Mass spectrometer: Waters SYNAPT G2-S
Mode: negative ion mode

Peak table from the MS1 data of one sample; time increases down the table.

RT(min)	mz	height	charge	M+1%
2.41	165.055	3.1e3	-	-
2.41	399.087	2.5e3	-	-
2.41	306.098	2.0e3	-	-
2.41	234.078	1.8e3	-	-
2.41	305.102	1.5e3	-	-
2.41	209.081	1.5e3	-	-
2.47	287.020	4.4e5	-	-
2.47	241.117	1.9e5	1	11
2.47	230.995	1.1e5	1	7
2.47	151.039	2.5e4	-	-
2.47	207.065	2.4e4	-	-
2.47	137.024	1.3e4	-	-
2.47	335.034	1.2e4	-	-
2.47	427.211	1.2e4	-	-
2.47	313.053	1.1e4	-	-
2.47	357.114	1.0e4	-	-
2.47	401.175	1.0e4	1	21
2.47	373.108	1.0e4	1	21
2.47	171.065	7.8e3	-	-
2.47	335.130	5.1e3	-	-
2.47	195.065	4.5e3	-	-
2.47	443.186	4.0e3	-	-
2.47	525.115	3.2e3	-	-
2.47	246.036	3.1e3	-	-
2.47	213.075	1.5e3	-	-
2.53	371.129	1.2e4	-	-
2.53	415.027	1.0e4	-	-
2.53	393.044	1.0e4	-	-
2.53	219.026	5.2e3	-	-
2.53	395.090	2.8e3	-	-
2.53	197.080	2.5e3	-	-
2.53	369.112	1.9e3	-	-
2.53	425.102	1.4e3	-	-
2.61	259.026	3.7e4	-	-
2.61	367.098	1.7e4	-	-
2.61	257.010	1.4e4	-	-
2.61	193.034	8.2e3	-	-
2.61	177.055	5.4e3	-	-
2.61	411.088	2.4e3	-	-
2.61	179.070	2.1e3	-	-
